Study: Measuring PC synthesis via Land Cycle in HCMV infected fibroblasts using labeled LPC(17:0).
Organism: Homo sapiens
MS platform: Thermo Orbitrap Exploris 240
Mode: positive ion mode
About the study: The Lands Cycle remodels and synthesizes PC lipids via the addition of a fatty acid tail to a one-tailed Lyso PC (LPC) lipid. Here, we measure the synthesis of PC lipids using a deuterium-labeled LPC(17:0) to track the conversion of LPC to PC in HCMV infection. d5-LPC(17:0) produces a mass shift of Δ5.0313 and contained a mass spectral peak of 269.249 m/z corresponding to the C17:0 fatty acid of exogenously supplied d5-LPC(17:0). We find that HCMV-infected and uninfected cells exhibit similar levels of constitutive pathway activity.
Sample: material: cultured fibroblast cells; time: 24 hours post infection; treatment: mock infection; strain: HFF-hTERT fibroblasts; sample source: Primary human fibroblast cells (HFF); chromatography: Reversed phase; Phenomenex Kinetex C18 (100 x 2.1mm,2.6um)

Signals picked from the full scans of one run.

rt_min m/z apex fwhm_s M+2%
4.84 377.3052 6.6e4 9 -
4.85 558.3188 1.3e5 9 -
4.86 512.2730 1.5e5 8 -
4.86 539.3742 1.2e5 9 -
4.86 411.3193 1.0e5 5 -
4.86 327.2894 8.8e4 9 -
4.86 333.3000 8.3e4 28 -
4.86 536.3617 8.1e4 5 -
4.86 678.4341 7.8e4 9 -
4.86 606.3592 7.1e4 6 -
4.87 662.4394 5.6e5 16 -
4.87 804.6043 3.3e5 6 -
4.87 280.2634 3.1e5 10 -
4.87 698.4605 2.9e5 8 -
4.87 614.4262 8.4e4 6 -
4.87 541.3833 7.8e4 7 -
4.87 312.2897 7.1e4 10 -
4.87 389.3058 7.0e4 6 -
4.87 1404.3776 6.4e4 14 -
4.89 438.2979 1.7e5 9 -
4.89 497.3758 1.6e5 8 -
4.89 665.4993 1.4e5 3 -
4.89 339.2505 9.3e4 9 -
4.89 420.3322 8.3e4 7 -
4.89 628.4595 6.8e4 6 -
4.90 468.3085 5.5e5 9 -
4.90 760.5785 4.6e5 6 14
4.90 490.2906 3.6e5 8 -
4.90 605.3565 2.8e5 8 -
4.90 355.2821 2.5e5 8 -
4.90 599.3393 2.1e5 9 -
4.90 627.4392 2.1e5 9 -
4.90 372.3473 1.4e5 8 -
4.90 283.2631 1.3e5 11 -
4.90 344.3159 1.3e5 8 -
4.90 473.3398 1.2e5 7 -
4.90 661.4920 9.5e4 8 -
4.90 495.3216 9.0e4 4 -
4.90 595.3274 8.1e4 7 -
4.91 600.4837 4.7e5 7 -
4.91 444.4046 2.4e5 8 -
4.91 482.3607 1.9e5 9 -
4.91 550.4060 1.1e5 6 -
4.91 556.3979 1.0e5 9 -
4.91 621.3208 9.9e4 9 -
4.91 538.3512 8.9e4 8 -
4.91 460.2799 7.1e4 8 -
4.92 716.5520 6.5e5 6 10
4.92 660.4237 1.2e5 13 -
4.92 480.3445 1.1e5 9 -
4.92 570.4732 9.0e4 7 -
4.92 299.2580 8.1e4 9 -
4.92 572.4182 7.9e4 4 -
4.92 672.4216 7.8e4 13 -
4.92 622.3468 7.3e4 8 -
4.92 388.3938 7.2e4 8 -
4.92 594.4129 6.5e4 7 -
4.93 735.3143 6.7e4 9 -
4.94 343.1693 7.7e4 8 -
4.94 746.4839 7.5e4 6 -
4.95 725.4795 1.1e5 10 -
4.95 477.2638 1.0e5 6 -
4.95 546.3184 7.0e4 8 -
4.95 661.4270 6.4e4 7 -
4.96 672.5258 7.4e5 6 10
4.96 654.4342 1.3e5 11 -
4.96 528.3923 1.3e5 4 -
4.96 506.3796 8.5e4 5 -
4.96 711.5052 8.2e4 4 -
4.96 531.4080 6.7e4 13 -
4.96 733.5190 6.4e4 3 -
4.97 694.5205 7.9e4 6 -
4.97 689.4923 7.2e4 5 -
4.97 390.3133 7.1e4 7 -
4.99 875.2526 6.8e4 6 -
5.00 628.4993 8.1e5 6 10
5.00 724.4762 2.3e5 9 -
5.00 377.2663 1.8e5 8 -
5.00 536.3717 1.5e5 10 -
5.00 427.3031 1.5e5 7 -
5.00 484.3664 1.3e5 6 -
5.00 606.4132 8.3e4 8 -
5.00 667.9805 7.9e4 4 -
5.01 381.2978 1.7e5 7 -
5.01 263.2369 1.3e5 14 -
5.02 259.2419 4.4e5 8 -
5.02 395.3635 1.2e5 8 -
5.02 327.2295 8.6e4 6 -
5.02 387.3106 7.9e4 6 -
5.03 584.4731 8.4e5 6 9
5.03 305.2475 7.5e5 9 -
5.03 758.5569 3.4e5 5 -
5.03 700.4585 2.5e5 7 -
5.03 427.3893 2.1e5 8 -
5.03 645.4657 1.6e5 5 -
5.03 870.2969 1.6e5 6 -
5.03 906.6723 1.6e5 4 -
5.03 287.2369 1.4e5 9 -
5.03 464.3134 1.3e5 8 -
5.03 462.3532 1.3e5 6 -
5.03 406.3681 1.1e5 8 -
5.03 655.4708 9.8e4 10 -
5.03 574.3866 8.1e4 14 -
5.03 681.4861 7.5e4 4 -
5.04 694.4656 2.4e5 9 -
5.04 862.6464 2.3e5 4 -
5.04 623.4525 1.8e5 5 -
5.04 382.4408 1.7e5 6 -
5.04 653.4549 1.3e5 8 -
5.04 560.5036 1.2e5 5 -
5.04 667.4788 1.0e5 6 -
5.04 545.3105 8.8e4 6 -
5.04 744.5445 7.7e4 6 -
5.04 784.5543 6.6e4 4 -
5.04 323.1854 6.3e4 4 -
5.05 679.4180 3.2e5 6 16
5.05 508.3761 2.2e5 8 -
5.05 324.3260 1.6e5 7 -
5.05 554.3215 1.6e5 6 -
5.05 314.3054 1.5e5 6 -
5.06 540.4468 6.2e5 6 12
5.06 532.3396 3.4e5 7 -
5.06 440.3402 1.5e5 5 -
5.06 698.4370 9.0e4 11 -
5.06 434.3394 7.9e4 13 -
5.06 695.3918 7.7e4 6 -
5.06 484.3841 6.9e4 20 -
5.06 428.3928 6.8e4 7 -
5.06 323.2559 6.5e4 7 -
5.07 637.3053 5.1e5 6 -
5.07 818.6200 4.0e5 6 -
5.07 533.5015 3.2e5 6 -
5.07 374.3628 2.3e5 11 -
5.07 674.4396 1.5e5 8 -
5.07 623.9546 1.1e5 6 -
5.07 391.3206 1.0e5 4 -
5.07 475.2972 8.8e4 24 -
5.07 638.4024 7.4e4 8 -
5.07 424.3785 6.7e4 13 -
5.07 501.3979 6.4e4 7 -
5.08 654.3319 3.6e5 5 -
5.08 738.4261 2.3e5 5 -
5.08 601.4397 1.6e5 6 -
5.08 340.2162 1.2e5 7 -
5.08 668.4496 1.1e5 8 -
5.08 576.3035 9.3e4 7 -
5.08 427.1727 7.0e4 13 -
5.08 447.3471 6.9e4 6 -
5.08 700.5204 6.4e4 8 -
5.10 409.3789 3.7e5 6 -
5.10 579.4263 1.5e5 5 -
5.10 418.3268 1.3e5 6 -
5.10 325.2138 1.2e5 6 -
5.10 712.4759 1.1e5 7 -
5.10 691.4725 9.9e4 8 -
5.10 636.4598 8.4e4 14 -
5.11 717.5072 1.4e5 8 -
5.11 580.3606 1.0e5 6 -
5.11 479.3923 7.8e4 16 -
5.11 212.2009 7.3e4 11 -
5.12 774.5939 6.8e5 6 14
5.12 496.4208 3.3e5 6 -
5.12 500.3945 1.4e5 23 -
5.12 508.3398 1.0e5 11 -
5.12 539.5509 1.0e5 5 -
5.12 692.4495 9.8e4 4 -
5.12 320.2584 9.2e4 11 -
5.12 726.4919 9.1e4 7 -
5.12 739.4289 6.7e4 5 -
5.12 674.5041 6.4e4 11 -
5.12 671.4923 6.2e4 11 -
5.13 354.3367 4.7e5 6 -
5.13 336.3262 4.2e5 6 -
5.13 622.4079 3.6e5 9 -
5.13 268.2635 3.4e5 9 -
5.13 546.3529 2.7e5 9 -
5.13 526.2881 2.6e5 6 -
5.13 665.4584 2.6e5 11 -
5.13 326.3054 2.4e5 6 -
5.13 452.3135 1.1e5 5 -
5.14 504.3061 5.8e5 7 -
5.14 376.3189 2.3e5 6 -
5.14 557.4135 1.7e5 4 -
5.14 341.3051 1.6e5 8 -
5.14 400.1812 9.2e4 35 -
5.14 319.2994 8.1e4 6 -
5.15 529.4023 3.7e5 8 -
5.15 650.4989 2.2e5 4 -
5.15 688.4550 7.8e4 26 -
5.16 614.5354 9.3e5 9 9
5.16 669.4862 9.3e5 9 -
5.16 664.4549 7.0e5 11 -
5.16 455.4571 2.7e5 5 -
5.16 452.3947 2.1e5 7 -
5.16 367.3319 1.6e5 14 -
5.16 572.4883 1.1e5 11 -
5.16 608.5226 1.0e5 6 -
5.16 341.2686 9.2e4 13 -
5.16 601.5230 8.5e4 9 -
5.16 568.4419 7.1e4 6 -
5.16 666.4615 7.0e4 10 -
5.16 416.3736 6.8e4 8 -
5.17 535.3969 7.0e5 12 -
5.17 560.3347 1.6e5 6 -
5.17 454.3291 7.9e4 6 -
5.17 582.3166 7.7e4 5 -
5.17 720.4809 7.5e4 9 -
5.17 613.1823 7.3e4 25 -
5.17 367.3212 6.8e4 8 -
5.18 415.2367 3.0e5 6 -
5.18 397.2731 2.9e5 6 -
5.18 369.2400 2.6e5 6 -
5.18 375.3106 2.4e5 6 -
5.18 709.5395 2.2e5 5 -
5.18 378.2663 2.0e5 6 -
5.18 606.4729 1.8e5 5 -
5.18 422.2731 1.8e5 6 -
5.18 437.2187 1.3e5 6 -
5.18 356.2843 9.8e4 5 -
5.18 457.4048 8.1e4 4 -
5.19 379.2626 7.1e5 7 -
5.19 770.6664 5.0e5 4 13
5.19 239.2369 4.4e5 6 -
5.19 679.4740 3.0e5 20 -
5.19 348.3109 2.8e5 5 -
5.19 680.4497 2.5e5 9 -
5.19 370.3033 2.4e5 13 -
5.19 397.3313 2.1e5 13 -
5.19 691.5287 1.7e5 4 -
5.19 421.2537 1.6e5 5 -
5.19 682.4659 1.4e5 9 -
5.19 769.6712 1.3e5 4 -
5.19 441.2799 1.1e5 5 -
5.19 756.6524 1.1e5 4 -
5.19 505.2063 1.0e5 6 -
5.19 752.5075 1.0e5 6 -
5.19 396.2770 6.8e4 4 -
5.19 708.5436 6.5e4 4 -
5.20 257.2476 6.4e5 6 -
5.20 401.2444 5.2e5 7 -
5.20 423.2693 2.9e5 7 -
5.20 373.3109 2.6e5 7 -
5.20 686.5736 2.3e5 4 -
5.20 400.2482 1.4e5 6 -
5.20 483.2241 1.3e5 4 -
5.20 496.3760 1.1e5 5 -
5.20 713.5116 1.1e5 6 -
5.20 418.3141 8.9e4 6 -
5.20 440.2836 6.5e4 6 -
5.21 357.2806 3.9e5 6 -
5.21 458.4009 3.3e5 6 -
5.21 432.4047 2.8e5 6 -
5.21 388.3228 2.3e5 6 -
5.21 600.5197 2.1e5 6 -
5.21 408.3684 1.6e5 5 -
5.21 702.4707 1.3e5 13 -
5.21 537.5352 1.1e5 6 -
5.21 247.2420 9.7e4 13 -
5.21 519.4054 7.3e4 6 -
5.21 471.2140 6.9e4 55 -
5.21 491.3741 6.5e4 4 -
5.22 416.3542 1.5e5 6 -
5.22 421.3094 1.1e5 8 -
5.22 685.5496 1.1e5 5 -
5.22 634.5383 1.0e5 4 -
5.22 393.2784 1.0e5 8 -
5.22 340.3938 9.6e4 7 -
5.22 221.2264 8.6e4 6 -
5.22 371.2961 7.0e4 8 -
5.22 416.2403 7.0e4 6 -
5.22 420.3448 6.7e4 13 -
5.23 304.2611 3.3e5 6 -
5.23 550.3867 3.3e5 8 -
5.23 265.2526 3.0e5 13 -
5.23 612.4629 1.4e5 8 -
5.23 383.3998 8.7e4 5 -
5.23 563.5508 6.4e4 4 -
5.23 709.4845 6.2e4 11 -
5.24 273.0910 1.3e5 11 -
5.24 423.3947 1.3e5 8 -
5.26 598.4889 9.5e5 5 10
5.26 704.4865 5.3e5 9 -
5.26 343.1693 2.1e5 9 -
5.26 458.4205 1.6e5 6 -
5.26 478.3875 1.6e5 13 -
5.26 693.4870 1.3e5 8 -
5.26 347.3156 1.1e5 6 -
5.26 557.5252 8.1e4 9 -
5.26 551.5509 7.6e4 4 -
5.26 364.3421 7.4e4 4 -
5.27 438.3941 3.0e5 6 -
5.27 703.5387 1.8e5 12 -
5.27 708.4817 1.7e5 11 -
5.27 769.5473 8.8e4 4 -
5.27 582.2019 7.9e4 5 -
5.27 622.5157 7.7e4 23 -
5.27 548.4263 7.1e4 6 -
5.27 305.2643 6.8e4 7 -
5.28 292.2611 1.9e5 7 -
5.29 706.4655 1.6e5 7 -
5.29 747.5336 1.1e5 3 -
5.29 314.3054 7.9e4 7 -
5.29 726.4921 7.6e4 5 -
5.31 554.4628 5.9e5 5 -
5.31 303.2893 1.7e5 5 -
5.31 374.2905 9.3e4 6 -
5.31 704.5412 8.6e4 9 -
5.31 714.4707 7.0e4 14 -
5.32 440.4100 2.6e5 8 -
5.32 725.5209 1.3e5 4 -
5.33 379.2820 6.0e5 6 -
5.33 357.3000 3.8e5 6 -
5.33 339.2894 2.6e5 6 -
5.34 696.4814 6.2e5 6 10
5.34 415.1441 3.5e5 7 8
5.34 703.5082 1.6e5 4 -
5.35 678.4708 7.4e5 10 -
5.35 510.4365 2.9e5 6 -
5.35 577.4472 9.9e4 5 -
5.36 413.3238 7.7e5 6 3
5.36 391.3420 3.8e5 5 -
5.36 681.4952 2.2e5 4 -
5.36 408.3685 1.4e5 6 -
5.36 492.4624 9.0e4 6 -
5.37 466.3292 1.6e5 6 -
5.37 538.3869 1.5e5 7 -
5.37 439.3200 1.1e5 7 -
5.37 303.2320 8.3e4 5 -
5.38 659.4817 2.3e5 4 -
5.38 488.3116 7.6e4 6 -
5.39 543.4180 5.1e5 7 7
5.39 429.0888 8.2e4 20 -
5.39 410.4721 8.1e4 5 -
5.39 409.3800 6.8e4 6 -
5.40 637.4685 2.7e5 5 -
5.40 690.4710 1.8e5 13 -
5.40 466.4103 1.2e5 4 -
5.40 699.4973 9.2e4 6 -
5.40 399.3665 6.3e4 37 -
5.41 356.3272 9.8e4 4 -
5.41 610.4468 8.8e4 5 -
5.41 383.3134 8.6e4 6 -
5.42 487.4471 5.8e5 5 -
5.42 722.4971 4.9e5 6 -
5.42 408.3085 1.5e5 4 -
5.42 473.4315 1.2e5 5 -
5.42 606.4686 1.2e5 5 -
5.42 228.1958 1.1e5 4 -
5.42 378.3093 8.6e4 4 -
5.42 351.2871 7.9e4 6 -
5.42 445.4000 6.5e4 6 -
5.43 615.4554 3.5e5 4 -
5.43 345.3000 1.9e5 6 -
5.43 510.3922 8.5e4 7 -
5.43 656.5308 7.0e4 4 -
5.43 325.2114 6.5e4 6 -
5.44 367.2820 4.7e5 5 -
5.44 327.2894 2.7e5 6 -
5.44 508.3765 7.6e4 9 -
5.44 467.3516 7.2e4 4 -
5.45 369.3476 3.8e5 5 -
5.45 593.4423 3.0e5 4 -
5.45 422.3839 7.3e4 4 -
5.45 417.3579 7.1e4 4 -
5.45 372.3473 7.0e4 14 -
5.46 419.2366 3.3e5 6 -
5.46 398.3630 2.4e5 18 -
5.46 439.3395 1.7e5 5 -
5.46 423.3951 1.3e5 5 -
5.46 520.3584 1.0e5 6 -
5.46 523.3604 6.9e4 8 -
5.47 571.4291 2.5e5 4 -
5.47 361.3313 2.3e5 6 -
5.47 635.4893 1.2e5 6 -
5.47 328.3211 6.8e4 5 -
5.48 298.3105 1.2e5 6 -
5.48 433.3525 1.1e5 4 -
5.48 481.3304 8.3e4 4 -
5.48 452.4098 7.9e4 11 -
5.48 441.3359 6.8e4 7 -
5.49 415.3419 5.1e5 5 -
5.49 650.4395 2.9e5 8 10
5.49 450.3790 2.2e5 4 -
5.49 549.4159 2.1e5 4 -
5.49 534.4730 1.1e5 4 -
5.50 296.2948 2.3e5 6 -
5.50 340.2841 1.4e5 6 -
5.50 465.4416 8.5e4 5 -
5.50 679.5623 7.7e4 8 -
5.53 437.4102 3.0e5 5 -
5.53 683.5025 6.3e4 5 -
5.54 487.4470 5.7e5 4 5
5.54 715.5283 1.9e5 6 -
5.54 710.4971 1.6e5 9 -
5.54 283.2632 1.6e5 6 -
5.54 337.2714 1.4e5 5 -
5.54 527.4028 1.4e5 4 -
5.54 473.4312 1.2e5 4 -
5.54 417.3364 9.8e4 7 -
5.55 317.3051 4.4e5 5 -
